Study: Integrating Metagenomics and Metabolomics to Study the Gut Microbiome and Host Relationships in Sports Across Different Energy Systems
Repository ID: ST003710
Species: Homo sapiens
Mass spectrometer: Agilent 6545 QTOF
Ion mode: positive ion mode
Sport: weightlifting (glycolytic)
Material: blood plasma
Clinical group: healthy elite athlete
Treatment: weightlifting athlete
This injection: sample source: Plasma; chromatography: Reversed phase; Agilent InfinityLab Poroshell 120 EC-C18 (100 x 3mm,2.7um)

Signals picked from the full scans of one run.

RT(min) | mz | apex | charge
14.21 | 355.070 | 3.2e3 | -
14.21 | 521.419 | 2.7e3 | -
14.21 | 104.062 | 2.1e3 | -
14.21 | 277.216 | 1.8e3 | -
14.21 | 475.380 | 1.5e3 | -
14.21 | 524.453 | 1.4e3 | -
14.21 | 133.123 | 1.4e3 | -
14.21 | 703.625 | 1.4e3 | -
14.23 | 335.295 | 7.4e3 | -
14.23 | 279.232 | 7.1e3 | -
14.23 | 501.395 | 6.4e3 | 1
14.23 | 352.340 | 3.4e3 | -
14.23 | 485.354 | 3.0e3 | -
14.23 | 770.660 | 1.4e3 | -
14.23 | 866.503 | 1.4e3 | -
14.23 | 390.276 | 1.2e3 | -
14.24 | 614.485 | 6.4e3 | 1
14.24 | 400.249 | 5.5e3 | -
14.24 | 920.454 | 2.7e3 | -
14.24 | 725.532 | 2.5e3 | -
14.24 | 797.588 | 2.3e3 | -
14.24 | 177.127 | 1.8e3 | -
14.24 | 734.613 | 1.2e3 | -
14.26 | 728.588 | 2.5e3 | -
14.26 | 205.122 | 2.2e3 | -
14.26 | 530.370 | 2.1e3 | -
14.26 | 878.463 | 1.6e3 | -
14.26 | 720.589 | 1.5e3 | -
14.26 | 485.380 | 1.4e3 | -
14.26 | 764.594 | 1.4e3 | -
14.28 | 570.457 | 5.8e3 | 1
14.28 | 314.270 | 4.0e3 | -
14.28 | 132.102 | 2.6e3 | -
14.28 | 263.238 | 2.5e3 | -
14.28 | 271.319 | 1.9e3 | -
14.28 | 235.206 | 1.8e3 | -
14.28 | 822.596 | 1.7e3 | -
14.28 | 433.368 | 1.5e3 | -
14.28 | 158.154 | 1.3e3 | -
14.28 | 424.363 | 1.3e3 | -
14.28 | 549.411 | 1.3e3 | -
14.28 | 627.534 | 1.2e3 | -
14.29 | 509.381 | 5.6e3 | -
14.29 | 403.358 | 4.3e3 | -
14.29 | 848.591 | 2.2e3 | -
14.29 | 678.507 | 1.9e3 | -
14.29 | 505.332 | 1.8e3 | -
14.29 | 890.529 | 1.8e3 | -
14.29 | 529.407 | 1.2e3 | -
14.31 | 387.311 | 6.0e3 | -
14.31 | 313.274 | 3.8e3 | -
14.31 | 326.305 | 3.0e3 | -
14.31 | 490.359 | 2.7e3 | -
14.31 | 479.370 | 2.2e3 | -
14.31 | 515.372 | 1.9e3 | -
14.31 | 725.549 | 1.9e3 | -
14.31 | 747.571 | 1.8e3 | -
14.31 | 502.330 | 1.8e3 | -
14.31 | 165.091 | 1.3e3 | -
14.33 | 526.432 | 5.7e3 | 1
14.33 | 85.941 | 3.8e3 | -
14.33 | 579.499 | 2.4e3 | -
14.33 | 399.251 | 1.6e3 | -
14.33 | 923.493 | 1.4e3 | 1
14.33 | 928.488 | 1.3e3 | -
14.33 | 826.562 | 1.3e3 | -
14.34 | 733.609 | 2.6e3 | -
14.34 | 486.343 | 1.9e3 | -
14.34 | 98.972 | 1.8e3 | -
14.34 | 689.559 | 1.6e3 | -
14.34 | 800.670 | 1.6e3 | -
14.34 | 349.296 | 1.4e3 | -
14.34 | 776.575 | 1.3e3 | -
14.36 | 904.478 | 7.2e3 | -
14.36 | 568.429 | 4.8e3 | 1
14.36 | 450.319 | 3.4e3 | -
14.36 | 428.338 | 3.3e3 | -
14.36 | 115.964 | 1.8e3 | -
14.38 | 482.406 | 4.8e3 | 1
14.38 | 562.424 | 3.3e3 | 1
14.38 | 475.339 | 2.5e3 | -
14.38 | 435.348 | 2.5e3 | -
14.38 | 559.472 | 1.4e3 | -
14.39 | 547.520 | 4.8e3 | 1
14.39 | 337.202 | 4.4e3 | -
14.39 | 461.324 | 3.8e3 | -
14.39 | 587.514 | 2.9e3 | 1
14.39 | 555.366 | 2.2e3 | -
14.39 | 87.937 | 2.1e3 | -
14.39 | 239.149 | 1.8e3 | -
14.39 | 617.476 | 1.7e3 | -
14.39 | 597.510 | 1.5e3 | -
14.39 | 702.563 | 1.5e3 | -
14.39 | 410.348 | 1.2e3 | -
14.39 | 425.362 | 1.2e3 | -
14.41 | 787.660 | 7.7e3 | -
14.41 | 147.080 | 2.9e3 | -
14.41 | 798.599 | 2.9e3 | -
14.41 | 438.379 | 2.8e3 | -
14.41 | 195.122 | 2.2e3 | -
